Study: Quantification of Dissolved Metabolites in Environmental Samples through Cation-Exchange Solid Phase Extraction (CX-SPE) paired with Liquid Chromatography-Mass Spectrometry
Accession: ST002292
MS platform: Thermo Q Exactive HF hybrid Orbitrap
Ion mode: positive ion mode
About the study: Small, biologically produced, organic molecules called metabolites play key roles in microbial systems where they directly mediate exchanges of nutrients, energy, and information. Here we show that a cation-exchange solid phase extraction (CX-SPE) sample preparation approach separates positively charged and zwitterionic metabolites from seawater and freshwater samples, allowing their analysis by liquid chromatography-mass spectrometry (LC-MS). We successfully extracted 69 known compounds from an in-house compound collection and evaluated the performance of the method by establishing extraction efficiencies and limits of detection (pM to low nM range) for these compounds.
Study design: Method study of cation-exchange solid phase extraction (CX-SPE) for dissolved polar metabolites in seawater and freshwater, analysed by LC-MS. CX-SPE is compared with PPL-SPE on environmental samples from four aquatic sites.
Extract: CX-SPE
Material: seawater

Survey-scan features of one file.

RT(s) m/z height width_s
97 183.078 2.2e6 8
97 140.011 2.7e5 7
97 244.191 1.9e5 17
98 98.985 1.1e6 8
98 155.047 2.9e5 8
99 199.181 7.4e5 10
99 228.196 1.9e5 132
99 158.154 1.5e5 10
100 207.159 2.6e5 8
100 208.133 2.5e5 20
100 217.107 2.2e5 8
101 264.069 3.1e5 7
102 163.133 1.7e7 7
102 180.160 2.9e6 7
102 107.071 2.4e6 7
102 144.138 5.0e5 8
102 130.086 3.7e5 8
102 142.123 3.7e5 8
102 101.097 2.4e5 7
102 251.185 1.9e5 9
102 205.122 1.5e5 10
103 89.060 9.7e5 7
103 208.191 3.8e5 7
103 185.115 2.4e5 8
103 83.086 1.7e5 7
105 191.107 2.2e5 9
106 171.149 4.5e6 9
106 226.180 3.7e5 10
106 229.203 2.3e5 9
106 130.123 1.9e5 9
107 196.170 4.3e6 12
107 194.118 5.9e5 9
107 73.065 5.6e5 7
107 149.117 5.1e5 6
107 254.223 3.1e5 11
107 198.185 1.7e5 12
107 183.102 1.7e5 9
108 194.154 3.9e5 11
109 179.064 2.3e5 10
109 184.170 1.2e7 11
109 432.281 2.2e5 11
109 215.053 2.0e5 11
109 187.075 1.9e5 9
109 122.097 1.6e5 30
110 182.154 5.5e5 11
110 388.254 5.0e5 10
110 193.144 2.5e5 7
111 178.123 1.4e5 237
112 135.102 7.4e5 6
112 139.075 6.5e5 7
112 135.081 1.6e5 10
113 149.096 3.0e5 10
113 302.196 2.6e5 8
113 195.125 1.8e5 7
113 206.118 1.5e5 14
114 173.060 2.0e6 7
114 344.228 8.3e5 9
114 162.091 1.8e5 11
114 212.165 1.4e5 15
115 180.138 2.8e5 12
115 136.076 1.9e5 14
115 168.138 1.6e5 13
116 188.107 1.9e5 13
116 212.128 1.8e5 12
116 275.992 1.7e5 6
117 348.134 8.1e5 5
117 166.086 7.9e5 8
117 187.144 1.5e5 9
118 300.202 9.5e5 7
118 283.175 4.8e5 8
119 184.133 3.6e5 11
120 286.012 1.9e5 8
120 148.076 1.9e5 8
121 317.128 3.2e6 7
121 218.048 7.8e5 6
121 235.075 5.4e5 6
121 435.089 4.4e5 6
121 452.116 2.6e5 6
121 440.045 2.0e5 6
121 304.133 1.8e5 7
122 244.986 4.9e5 8
122 166.123 3.2e5 11
122 239.149 1.6e6 8
122 256.176 5.8e5 6
123 428.276 3.6e5 28
124 100.076 1.4e6 7
124 172.133 2.1e5 12
125 117.103 2.9e6 7
125 140.107 1.1e6 8
125 300.134 2.8e5 5
126 453.344 1.8e5 15
127 126.092 3.2e5 9
127 112.076 1.9e5 11
127 198.149 1.7e5 25
128 114.092 4.9e6 6
129 195.123 2.0e6 6
129 138.091 8.9e5 10
129 303.112 6.7e5 6
129 194.064 3.7e5 9
129 212.149 2.3e5 6
129 152.107 2.1e5 18
129 230.970 1.8e5 6
129 240.181 1.7e5 7
130 208.097 1.5e5 14
131 125.071 3.8e5 21
133 160.076 9.6e5 13
134 137.071 2.6e5 7
135 166.086 4.7e6 4
135 180.102 7.1e5 5
135 124.076 6.7e5 5
135 158.118 5.9e5 6
135 227.176 5.3e5 7
135 103.087 4.5e5 5
135 110.060 3.6e5 8
135 136.076 3.5e5 5
135 203.139 3.1e5 6
135 159.113 3.1e5 4
135 239.139 2.3e5 10
135 230.139 1.9e5 7
135 285.229 1.9e5 6
135 211.144 1.8e5 5
136 152.071 2.9e6 4
136 151.097 1.5e6 4
136 144.102 5.8e5 6
136 174.113 5.7e5 4
136 168.123 5.2e5 4
136 228.123 4.9e5 4
136 127.087 3.0e5 4
136 132.102 2.9e5 6
136 196.154 2.9e5 4
136 421.093 2.8e5 6
136 199.108 2.8e5 5
136 174.055 2.7e5 5
136 194.081 2.6e5 4
136 156.102 2.6e5 10
136 224.128 2.4e5 5
136 168.102 2.3e5 5
136 196.097 2.2e5 5
136 187.108 2.1e5 6
136 197.129 2.0e5 4
136 135.097 1.9e5 11
136 154.086 1.8e5 6
136 210.113 1.8e5 9
136 182.081 1.7e5 5
136 200.128 1.7e5 5
136 233.150 1.6e5 4
136 186.113 1.5e5 6
136 223.108 1.5e5 4
137 124.087 2.8e6 5
137 125.082 8.5e5 6
137 98.072 4.7e5 6
137 170.118 3.7e5 7
137 110.072 2.9e5 149
137 87.092 1.9e5 5
137 188.128 1.8e5 6
138 138.055 5.7e5 6
138 253.128 1.8e5 6
138 126.103 1.6e5 35
139 60.058 2.6e5 357
139 96.064 1.8e5 40
142 95.061 3.2e6 45
142 171.113 2.1e6 559
142 250.051 3.2e5 32
142 234.077 3.3e6 48
142 270.148 1.3e6 32
142 445.165 6.8e5 28
142 225.207 1.9e5 34
147 111.056 1.9e5 85
149 85.077 2.0e5 4
152 96.045 3.0e5 12
154 60.045 3.3e5 187
155 172.076 6.0e5 29
155 202.180 2.3e5 23
159 309.041 2.2e6 194
160 128.954 1.5e5 32
161 89.072 2.2e5 24
163 368.099 6.1e5 38
168 296.046 8.2e5 214
169 185.945 2.4e5 18
170 354.099 3.6e5 181
170 125.082 3.5e5 23
170 382.130 2.4e5 167
170 70.066 1.5e5 25
173 100.076 3.4e5 21
173 245.091 2.7e5 14
174 258.087 2.6e6 14
174 144.982 2.1e6 13
174 411.989 8.4e5 15
174 429.016 6.7e5 16
174 338.989 5.1e5 9
174 654.989 4.8e5 8
174 353.936 4.7e5 12
174 162.009 4.6e5 16
174 233.915 3.4e5 8
174 235.913 2.9e5 8
174 456.027 2.8e5 17
174 250.942 2.4e5 8
174 252.940 2.2e5 7
174 164.007 2.1e5 14
174 545.122 2.0e5 9
